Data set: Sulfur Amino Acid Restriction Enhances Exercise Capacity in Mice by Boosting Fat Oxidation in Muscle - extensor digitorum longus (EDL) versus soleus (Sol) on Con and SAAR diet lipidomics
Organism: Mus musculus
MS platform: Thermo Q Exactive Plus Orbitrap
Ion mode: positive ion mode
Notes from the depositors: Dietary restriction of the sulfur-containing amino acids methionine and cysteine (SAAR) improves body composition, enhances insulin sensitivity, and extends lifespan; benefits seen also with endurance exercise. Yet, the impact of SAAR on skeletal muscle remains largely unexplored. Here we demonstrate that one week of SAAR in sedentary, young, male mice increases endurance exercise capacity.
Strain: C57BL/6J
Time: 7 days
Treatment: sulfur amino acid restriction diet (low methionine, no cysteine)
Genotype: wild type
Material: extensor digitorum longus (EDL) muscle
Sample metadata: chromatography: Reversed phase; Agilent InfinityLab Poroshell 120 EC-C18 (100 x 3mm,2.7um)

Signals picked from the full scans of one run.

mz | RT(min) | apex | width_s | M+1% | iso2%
302.219 | 7.75 | 9.0e5 | 20 | - | -
360.238 | 7.75 | 5.6e5 | 10 | - | -
336.253 | 7.75 | 4.6e5 | 14 | - | -
458.384 | 7.75 | 3.6e5 | 38 | - | -
466.389 | 7.75 | 2.1e5 | 58 | - | -
278.219 | 7.75 | 2.1e5 | 29 | - | -
352.248 | 7.77 | 1.2e6 | 10 | 23 | -
448.342 | 7.77 | 8.9e5 | 13 | 28 | -
546.285 | 7.77 | 8.8e5 | 13 | 32 | -
384.347 | 7.77 | 8.7e5 | 13 | 20 | -
369.203 | 7.77 | 7.1e5 | 10 | - | -
341.352 | 7.77 | 6.7e5 | 15 | - | -
396.332 | 7.77 | 5.1e5 | 13 | - | -
343.190 | 7.77 | 4.7e5 | 8 | - | -
630.479 | 7.77 | 3.7e5 | 10 | - | -
512.395 | 7.77 | 3.6e5 | 82 | - | -
540.426 | 7.77 | 3.1e5 | 66 | - | -
480.405 | 7.77 | 3.0e5 | 15 | - | -
367.320 | 7.77 | 3.0e5 | 11 | - | -
272.209 | 7.77 | 3.0e5 | 63 | - | -
250.188 | 7.77 | 2.8e5 | 7 | - | -
416.316 | 7.77 | 2.7e5 | 20 | - | -
570.437 | 7.77 | 2.6e5 | 71 | - | -
325.213 | 7.77 | 2.4e5 | 7 | - | -
582.437 | 7.77 | 2.2e5 | 52 | - | -
486.415 | 7.77 | 2.2e5 | 79 | - | -
651.366 | 7.79 | 1.7e6 | 7 | 44 | -
722.505 | 7.79 | 1.5e6 | 11 | 42 | -
629.384 | 7.79 | 1.5e6 | 7 | 49 | -
426.394 | 7.79 | 1.5e6 | 11 | 27 | -
414.300 | 7.79 | 1.1e6 | 8 | 29 | -
275.200 | 7.79 | 8.3e5 | 52 | - | -
488.358 | 7.79 | 8.2e5 | 11 | - | -
341.208 | 7.79 | 8.1e5 | 14 | 22 | -
361.271 | 7.79 | 7.5e5 | 11 | - | -
309.160 | 7.79 | 6.9e5 | 10 | - | -
531.272 | 7.79 | 6.3e5 | 8 | - | -
440.410 | 7.79 | 5.7e5 | 13 | - | -
363.206 | 7.79 | 5.0e5 | 7 | - | -
407.315 | 7.79 | 4.6e5 | 14 | - | -
500.395 | 7.79 | 4.5e5 | 43 | - | -
359.159 | 7.79 | 3.9e5 | 10 | - | -
383.315 | 7.79 | 3.9e5 | 18 | - | -
360.253 | 7.79 | 3.8e5 | 7 | - | -
430.353 | 7.79 | 3.3e5 | 32 | - | -
604.385 | 7.79 | 3.3e5 | 7 | - | -
327.289 | 7.79 | 3.2e5 | 20 | - | -
366.300 | 7.79 | 3.1e5 | 46 | - | -
296.222 | 7.79 | 2.9e5 | 10 | - | -
435.309 | 7.79 | 2.8e5 | 17 | - | -
551.241 | 7.79 | 2.7e5 | 8 | - | -
421.331 | 7.79 | 2.6e5 | 39 | - | -
405.298 | 7.79 | 2.6e5 | 14 | - | -
554.442 | 7.79 | 2.5e5 | 80 | - | -
544.421 | 7.79 | 2.5e5 | 70 | - | -
369.227 | 7.79 | 2.5e5 | 8 | - | -
356.316 | 7.79 | 2.1e5 | 7 | - | -
296.258 | 7.79 | 2.1e5 | 13 | - | -
389.267 | 7.79 | 2.0e5 | 11 | - | -
253.159 | 7.79 | 1.9e5 | 6 | - | -
438.394 | 7.82 | 1.2e6 | 11 | 26 | -
341.305 | 7.82 | 5.2e5 | 11 | - | -
586.453 | 7.82 | 5.1e5 | 10 | - | -
418.331 | 7.82 | 4.7e5 | 17 | - | -
398.363 | 7.82 | 4.3e5 | 11 | - | -
359.258 | 7.82 | 4.2e5 | 13 | - | -
303.268 | 7.82 | 3.4e5 | 10 | - | -
375.253 | 7.82 | 3.3e5 | 10 | - | -
267.211 | 7.82 | 2.5e5 | 22 | - | -
308.152 | 7.82 | 2.4e5 | 6 | - | -
402.321 | 7.82 | 2.1e5 | 18 | - | -
251.179 | 7.84 | 5.8e5 | 10 | - | -
271.227 | 7.84 | 4.6e5 | 28 | - | -
360.362 | 7.84 | 3.6e5 | 10 | - | -
372.347 | 7.84 | 3.0e5 | 21 | - | -
251.154 | 7.84 | 2.9e5 | 6 | - | -
374.232 | 7.84 | 2.0e5 | 7 | - | -
556.442 | 7.86 | 1.6e6 | 11 | 29 | -
374.290 | 7.86 | 8.4e5 | 14 | - | -
500.371 | 7.86 | 7.5e5 | 8 | - | -
498.356 | 7.86 | 6.1e5 | 8 | - | -
421.232 | 7.86 | 5.3e5 | 8 | - | -
395.315 | 7.86 | 5.0e5 | 42 | - | -
516.366 | 7.86 | 4.5e5 | 8 | - | -
334.191 | 7.86 | 4.1e5 | 7 | - | -
514.410 | 7.86 | 3.6e5 | 97 | - | -
351.193 | 7.86 | 3.1e5 | 7 | - | -
335.294 | 7.86 | 2.8e5 | 32 | - | -
355.224 | 7.86 | 2.3e5 | 7 | - | -
512.301 | 7.89 | 1.6e6 | 14 | 30 | -
313.274 | 7.89 | 1.1e6 | 31 | 23 | -
348.238 | 7.89 | 5.9e5 | 8 | - | -
542.426 | 7.89 | 5.4e5 | 11 | - | -
335.279 | 7.89 | 4.2e5 | 11 | - | -
359.211 | 7.89 | 3.7e5 | 7 | - | -
776.573 | 7.89 | 3.0e5 | 10 | - | -
738.443 | 7.89 | 2.3e5 | 15 | - | -
434.311 | 7.91 | 1.6e6 | 8 | 21 | -
259.154 | 7.91 | 1.2e6 | 10 | - | -
406.280 | 7.91 | 9.1e5 | 10 | - | -
448.327 | 7.91 | 5.9e5 | 10 | - | -
273.185 | 7.91 | 5.5e5 | 17 | - | -
695.340 | 7.91 | 4.6e5 | 6 | - | -
732.547 | 7.91 | 4.5e5 | 11 | - | -
517.256 | 7.91 | 4.1e5 | 15 | 33 | -
386.232 | 7.91 | 2.9e5 | 7 | - | -
378.248 | 7.91 | 2.4e5 | 6 | - | -
494.420 | 7.91 | 2.2e5 | 60 | - | -
305.283 | 7.91 | 2.2e5 | 6 | - | -
420.295 | 7.91 | 2.2e5 | 10 | - | -
590.322 | 7.91 | 1.9e5 | 13 | - | -
357.347 | 7.93 | 1.3e6 | 10 | 22 | -
316.284 | 7.93 | 1.0e6 | 13 | 21 | -
647.261 | 7.93 | 8.4e5 | 7 | 45 | -
474.358 | 7.93 | 8.2e5 | 13 | 33 | -
409.331 | 7.93 | 7.6e5 | 14 | 27 | -
351.099 | 7.93 | 4.6e5 | 8 | - | -
469.352 | 7.93 | 3.1e5 | 13 | - | -
399.178 | 7.93 | 2.7e5 | 18 | - | -
327.159 | 7.93 | 2.5e5 | 7 | - | -
296.295 | 7.96 | 6.9e5 | 10 | - | -
468.405 | 7.96 | 6.7e5 | 20 | 22 | -
687.444 | 7.96 | 6.0e5 | 6 | - | -
423.347 | 7.96 | 5.4e5 | 14 | - | -
642.342 | 7.96 | 5.3e5 | 13 | 42 | -
482.420 | 7.96 | 5.0e5 | 63 | - | -
411.346 | 7.96 | 3.7e5 | 13 | - | -
380.258 | 7.96 | 3.4e5 | 11 | - | -
291.253 | 7.96 | 2.8e5 | 7 | - | -
639.365 | 7.98 | 1.8e6 | 7 | 38 | -
356.352 | 7.98 | 8.3e5 | 11 | - | -
688.520 | 7.98 | 7.1e5 | 13 | 36 | -
343.203 | 7.98 | 6.4e5 | 8 | - | -
450.358 | 7.98 | 5.8e5 | 20 | 30 | -
542.322 | 7.98 | 3.7e5 | 21 | - | -
678.254 | 7.98 | 2.4e5 | 6 | - | -
544.340 | 8.00 | 1.5e6 | 15 | 31 | -
442.389 | 8.00 | 5.5e5 | 20 | - | -
636.387 | 8.00 | 5.1e5 | 17 | 37 | -
605.381 | 8.00 | 4.9e5 | 6 | 41 | -
354.264 | 8.00 | 4.8e5 | 11 | - | -
556.457 | 8.00 | 2.9e5 | 87 | - | -
406.359 | 8.00 | 2.3e5 | 24 | - | -
279.159 | 8.00 | 2.3e5 | 11 | - | -
378.264 | 8.00 | 2.3e5 | 10 | - | -
301.141 | 8.03 | 1.6e6 | 10 | 18 | -
496.436 | 8.03 | 9.6e5 | 17 | 31 | -
414.357 | 8.03 | 8.7e5 | 24 | 22 | -
444.368 | 8.03 | 7.5e5 | 17 | 28 | -
454.374 | 8.03 | 6.3e5 | 10 | - | -
419.313 | 8.03 | 5.2e5 | 10 | - | -
470.420 | 8.03 | 4.6e5 | 22 | - | -
318.206 | 8.03 | 3.8e5 | 11 | - | -
528.426 | 8.03 | 3.7e5 | 66 | - | -
950.524 | 8.03 | 2.7e5 | 27 | - | -
286.310 | 8.03 | 2.1e5 | 20 | - | -
331.263 | 8.03 | 2.1e5 | 110 | - | -
384.274 | 8.03 | 2.0e5 | 20 | - | -
582.473 | 8.03 | 2.0e5 | 99 | - | -
551.355 | 8.03 | 1.9e5 | 10 | - | -
644.494 | 8.05 | 1.2e6 | 11 | 32 | -
356.279 | 8.05 | 6.7e5 | 10 | - | -
351.325 | 8.05 | 6.4e5 | 10 | - | -
353.305 | 8.05 | 6.2e5 | 22 | - | -
966.519 | 8.05 | 5.8e5 | 22 | 58 | -
574.316 | 8.05 | 5.5e5 | 10 | 39 | -
333.315 | 8.05 | 4.9e5 | 11 | - | -
652.381 | 8.05 | 3.5e5 | 13 | - | -
361.235 | 8.05 | 2.8e5 | 8 | - | -
391.319 | 8.05 | 2.7e5 | 20 | - | -
363.220 | 8.05 | 2.6e5 | 8 | - | -
461.289 | 8.05 | 2.4e5 | 11 | - | -
293.208 | 8.07 | 1.1e6 | 43 | 15 | -
376.321 | 8.07 | 3.6e5 | 21 | - | -
329.174 | 8.07 | 3.0e5 | 10 | - | -
461.341 | 8.07 | 2.9e5 | 7 | - | -
566.478 | 8.07 | 2.4e5 | 39 | - | -
258.243 | 8.07 | 2.4e5 | 11 | - | -
468.441 | 8.07 | 2.4e5 | 10 | - | -
438.227 | 8.07 | 2.1e5 | 10 | - | -
384.310 | 8.07 | 2.0e5 | 8 | - | -
496.260 | 8.07 | 2.0e5 | 6 | - | -
390.336 | 8.10 | 5.9e5 | 15 | - | -
365.305 | 8.10 | 5.4e5 | 45 | - | -
361.191 | 8.10 | 3.4e5 | 14 | - | -
316.227 | 8.10 | 2.7e5 | 10 | - | -
331.227 | 8.10 | 2.2e5 | 56 | - | -
670.510 | 8.10 | 2.1e5 | 8 | - | -
255.210 | 8.12 | 1.7e6 | 11 | 19 | -
600.468 | 8.12 | 1.6e6 | 11 | 30 | -
367.320 | 8.12 | 8.7e5 | 27 | - | -
349.310 | 8.12 | 6.1e5 | 22 | - | -
410.347 | 8.12 | 5.2e5 | 10 | - | -
484.400 | 8.12 | 4.8e5 | 37 | 29 | -
265.195 | 8.12 | 4.0e5 | 13 | - | -
402.336 | 8.12 | 3.1e5 | 20 | - | -
305.212 | 8.12 | 2.9e5 | 49 | - | -
916.518 | 8.12 | 2.7e5 | 27 | - | -
467.373 | 8.12 | 2.6e5 | 17 | - | -
416.279 | 8.12 | 2.6e5 | 8 | - | -
405.336 | 8.12 | 2.6e5 | 34 | - | -
538.447 | 8.12 | 2.3e5 | 90 | - | -
345.242 | 8.12 | 2.2e5 | 25 | - | -
314.269 | 8.12 | 2.2e5 | 13 | - | -
708.468 | 8.12 | 2.1e5 | 7 | - | -
502.374 | 8.14 | 1.8e6 | 13 | 35 | -
297.279 | 8.14 | 1.7e6 | 11 | 21 | -
253.195 | 8.14 | 1.3e6 | 14 | 19 | -
934.529 | 8.14 | 9.3e5 | 34 | 57 | -
253.216 | 8.14 | 7.2e5 | 38 | - | -
311.200 | 8.14 | 5.0e5 | 10 | - | -
702.400 | 8.14 | 3.5e5 | 11 | - | -
398.305 | 8.14 | 3.1e5 | 10 | - | -
279.174 | 8.14 | 3.0e5 | 8 | - | -
491.254 | 8.14 | 2.6e5 | 10 | - | -
676.417 | 8.14 | 2.5e5 | 20 | 51 | -
790.588 | 8.14 | 2.4e5 | 27 | - | -
372.289 | 8.14 | 2.4e5 | 11 | - | -
354.242 | 8.14 | 2.3e5 | 6 | - | -
584.452 | 8.14 | 2.2e5 | 84 | - | -
554.288 | 8.17 | 4.7e5 | 10 | 29 | -
321.182 | 8.17 | 2.3e5 | 11 | - | -
405.298 | 8.17 | 2.3e5 | 20 | - | -
604.442 | 8.17 | 2.2e5 | 13 | - | -
507.329 | 8.17 | 2.1e5 | 10 | - | -
399.358 | 8.19 | 5.3e5 | 8 | - | -
722.447 | 8.19 | 4.7e5 | 11 | 43 | -
430.258 | 8.19 | 3.3e5 | 11 | - | -
413.232 | 8.19 | 2.9e5 | 10 | - | -
478.389 | 8.19 | 2.3e5 | 18 | - | -
631.469 | 8.21 | 1.1e6 | 13 | - | -
627.390 | 8.21 | 9.8e5 | 10 | 38 | -
597.380 | 8.21 | 9.1e5 | 10 | 42 | -
609.380 | 8.21 | 7.3e5 | 10 | 43 | -
611.396 | 8.21 | 3.5e5 | 8 | - | -
918.534 | 8.21 | 3.3e5 | 37 | - | -
746.562 | 8.21 | 3.3e5 | 18 | 41 | -
349.295 | 8.21 | 3.2e5 | 11 | - | -
421.367 | 8.21 | 2.5e5 | 10 | - | -
568.328 | 8.21 | 2.0e5 | 6 | - | -
458.347 | 8.24 | 1.4e6 | 14 | 23 | -
583.364 | 8.24 | 1.3e6 | 10 | 40 | -
580.361 | 8.24 | 1.2e6 | 21 | 35 | -
312.362 | 8.24 | 1.0e6 | 17 | 24 | -
297.185 | 8.24 | 9.6e5 | 10 | - | -
704.436 | 8.24 | 9.2e5 | 10 | 51 | -
265.252 | 8.24 | 7.2e5 | 37 | 22 | -
364.321 | 8.24 | 5.5e5 | 25 | 23 | 37
255.174 | 8.24 | 4.4e5 | 22 | - | -
324.289 | 8.24 | 3.7e5 | 17 | - | -
532.258 | 8.24 | 2.5e5 | 13 | - | -
463.302 | 8.24 | 2.4e5 | 13 | - | -
709.392 | 8.24 | 2.1e5 | 7 | - | -
269.190 | 8.26 | 1.1e6 | 14 | 22 | -
370.214 | 8.26 | 7.4e5 | 10 | - | -
291.268 | 8.26 | 5.9e5 | 14 | - | -
355.188 | 8.26 | 4.2e5 | 10 | - | -
594.376 | 8.26 | 3.0e5 | 17 | - | -
430.295 | 8.26 | 2.6e5 | 10 | - | -
560.416 | 8.26 | 2.0e5 | 18 | - | -
750.442 | 8.26 | 2.0e5 | 7 | - | -
729.455 | 8.28 | 1.7e6 | 8 | 48 | 12
730.567 | 8.28 | 1.7e6 | 11 | 39 | -
380.258 | 8.28 | 1.1e6 | 8 | 25 | -
504.353 | 8.28 | 9.8e5 | 10 | 26 | -
441.188 | 8.28 | 7.6e5 | 8 | - | -
470.384 | 8.28 | 7.3e5 | 21 | 28 | -
351.289 | 8.28 | 6.5e5 | 17 | - | -
702.536 | 8.28 | 4.9e5 | 15 | 46 | -
322.274 | 8.28 | 4.7e5 | 14 | - | -
466.425 | 8.28 | 4.6e5 | 27 | 32 | -
452.409 | 8.28 | 4.3e5 | 18 | 36 | -
546.355 | 8.28 | 3.2e5 | 15 | - | -
420.259 | 8.28 | 2.9e5 | 6 | - | -
707.456 | 8.28 | 2.7e5 | 10 | - | -
377.305 | 8.28 | 2.7e5 | 62 | - | -
430.389 | 8.28 | 2.7e5 | 21 | - | -
424.378 | 8.28 | 2.6e5 | 21 | - | -
435.346 | 8.28 | 2.1e5 | 53 | - | -
538.314 | 8.28 | 2.0e5 | 17 | - | -
866.098 | 8.28 | 2.0e5 | 7 | - | -
936.539 | 8.28 | 2.0e5 | 31 | - | -
372.211 | 8.28 | 1.9e5 | 7 | - | -
431.290 | 8.28 | 1.9e5 | 6 | - | -
827.440 | 8.31 | 1.7e6 | 7 | 44 | -
297.160 | 8.31 | 1.6e6 | 8 | - | -
462.306 | 8.31 | 8.6e5 | 10 | 21 | -
658.510 | 8.31 | 7.8e5 | 14 | 40 | -
269.138 | 8.31 | 5.7e5 | 10 | - | -
380.324 | 8.31 | 4.1e5 | 18 | - | -
542.442 | 8.31 | 2.6e5 | 87 | - | -
492.316 | 8.31 | 2.5e5 | 7 | - | -
368.324 | 8.31 | 2.4e5 | 22 | - | -
724.499 | 8.31 | 2.4e5 | 6 | - | -
430.352 | 8.31 | 2.2e5 | 32 | - | -
762.457 | 8.31 | 2.2e5 | 8 | - | -
267.174 | 8.33 | 1.2e6 | 10 | - | -
454.293 | 8.33 | 1.2e6 | 10 | 22 | -
333.242 | 8.33 | 4.0e5 | 80 | - | -
606.376 | 8.33 | 3.2e5 | 17 | - | -
478.425 | 8.33 | 2.5e5 | 14 | - | -
622.371 | 8.33 | 2.5e5 | 15 | - | -
452.373 | 8.35 | 1.8e6 | 13 | 32 | -
571.237 | 8.35 | 3.6e5 | 7 | - | -
419.276 | 8.35 | 3.6e5 | 11 | - | -
334.295 | 8.35 | 3.3e5 | 41 | - | -
397.295 | 8.35 | 2.8e5 | 15 | - | -
843.583 | 8.35 | 2.3e5 | 7 | 87 | -
632.391 | 8.35 | 2.3e5 | 10 | - | -
400.378 | 8.35 | 2.1e5 | 14 | - | -
379.320 | 8.38 | 1.7e6 | 18 | - | -
297.242 | 8.38 | 1.1e6 | 11 | 19 | -
414.321 | 8.38 | 6.5e5 | 13 | - | -
512.431 | 8.38 | 3.9e5 | 110 | 34 | -
314.268 | 8.38 | 3.6e5 | 11 | - | -
624.387 | 8.38 | 2.8e5 | 17 | - | -
821.570 | 8.38 | 2.4e5 | 7 | 81 | -
402.321 | 8.38 | 2.4e5 | 24 | - | -
492.325 | 8.38 | 2.3e5 | 8 | - | -
562.402 | 8.38 | 2.0e5 | 8 | - | -
297.082 | 8.38 | 2.0e5 | 7 | - | -
267.211 | 8.40 | 1.8e6 | 20 | 19 | -
333.276 | 8.40 | 1.5e6 | 10 | 22 | -
285.185 | 8.40 | 1.1e6 | 10 | 20 | -
475.297 | 8.40 | 7.2e5 | 14 | 33 | -
410.399 | 8.40 | 6.4e5 | 10 | - | -
369.384 | 8.40 | 5.8e5 | 17 | - | -
386.305 | 8.40 | 5.3e5 | 13 | 27 | -
544.338 | 8.40 | 5.0e5 | 10 | - | -
356.352 | 8.40 | 4.1e5 | 7 | - | -
293.284 | 8.40 | 4.0e5 | 10 | - | -
799.558 | 8.40 | 3.3e5 | 8 | 77 | -
568.457 | 8.40 | 2.8e5 | 75 | - | -
251.237 | 8.40 | 2.7e5 | 15 | - | -
315.229 | 8.40 | 2.4e5 | 17 | - | -
622.408 | 8.40 | 2.4e5 | 11 | - | -
371.101 | 8.40 | 2.1e5 | 7 | - | -
426.394 | 8.43 | 6.8e5 | 17 | - | -
646.407 | 8.43 | 5.1e5 | 13 | 32 | -
490.317 | 8.43 | 4.6e5 | 11 | - | -
275.273 | 8.43 | 4.0e5 | 10 | - | -
788.609 | 8.43 | 3.4e5 | 10 | - | -
777.544 | 8.43 | 3.3e5 | 8 | 70 | -
307.226 | 8.43 | 3.3e5 | 11 | - | -
335.198 | 8.43 | 2.1e5 | 17 | - | -
449.362 | 8.45 | 2.1e5 | 17 | - | -
407.336 | 8.47 | 3.4e5 | 10 | - | -
341.247 | 8.47 | 2.8e5 | 64 | - | -
336.326 | 8.50 | 1.1e6 | 11 | 22 | -
383.352 | 8.50 | 4.3e5 | 11 | - | -
370.295 | 8.50 | 3.1e5 | 11 | - | -
755.531 | 8.50 | 3.1e5 | 10 | 82 | -
429.318 | 8.50 | 3.0e5 | 13 | - | -
427.397 | 8.50 | 2.0e5 | 14 | - | -
570.458 | 8.52 | 1.5e6 | 13 | 34 | -
363.287 | 8.52 | 1.5e6 | 10 | 15 | -
480.441 | 8.52 | 9.8e5 | 13 | 31 | -
363.325 | 8.52 | 8.4e5 | 13 | 29 | -
398.363 | 8.52 | 6.9e5 | 13 | 26 | -
480.345 | 8.52 | 5.6e5 | 8 | - | -
440.410 | 8.52 | 4.9e5 | 17 | 25 | -
305.283 | 8.52 | 4.8e5 | 11 | 30 | -
403.318 | 8.52 | 4.7e5 | 13 | - | -
733.518 | 8.52 | 3.4e5 | 11 | 73 | -
480.309 | 8.52 | 3.3e5 | 8 | - | -
392.313 | 8.52 | 3.0e5 | 10 | - | -
330.242 | 8.52 | 2.8e5 | 8 | - | -
472.400 | 8.52 | 2.5e5 | 118 | - | -
401.324 | 8.52 | 2.5e5 | 20 | - | -
469.436 | 8.52 | 2.2e5 | 8 | - | -
478.352 | 8.52 | 2.0e5 | 11 | - | -
504.368 | 8.52 | 2.0e5 | 8 | - | -
468.441 | 8.54 | 1.5e6 | 13 | 31 | -
313.216 | 8.54 | 1.3e6 | 18 | 23 | -
706.452 | 8.54 | 7.4e5 | 11 | 43 | -
482.457 | 8.54 | 6.4e5 | 14 | 33 | -
482.361 | 8.54 | 2.8e5 | 7 | - | -
372.230 | 8.57 | 1.5e6 | 11 | 21 | 30
269.190 | 8.57 | 1.3e6 | 11 | 23 | -
393.336 | 8.57 | 3.5e5 | 21 | - | -
711.505 | 8.57 | 3.4e5 | 11 | 73 | -
345.240 | 8.57 | 2.6e5 | 11 | - | -
454.308 | 8.57 | 1.9e5 | 11 | - | -
271.242 | 8.59 | 1.4e6 | 20 | 21 | -
406.368 | 8.59 | 1.4e6 | 23 | 28 | -
400.321 | 8.59 | 8.4e5 | 23 | - | -
283.263 | 8.59 | 6.6e5 | 72 | - | -
510.356 | 8.59 | 4.9e5 | 10 | 26 | -
385.292 | 8.59 | 4.2e5 | 10 | - | -
375.326 | 8.59 | 2.1e5 | 18 | - | -
422.363 | 8.59 | 1.9e5 | 10 | - | -
363.310 | 8.61 | 1.3e6 | 10 | 20 | -
902.539 | 8.61 | 1.2e6 | 44 | 49 | 16
380.337 | 8.61 | 1.1e6 | 10 | - | -
265.195 | 8.61 | 5.0e5 | 11 | - | -
310.237 | 8.61 | 4.0e5 | 10 | - | -
524.468 | 8.61 | 3.8e5 | 71 | - | -
346.274 | 8.61 | 3.5e5 | 14 | - | -
689.492 | 8.61 | 3.0e5 | 11 | 80 | -
411.347 | 8.61 | 2.8e5 | 16 | - | -
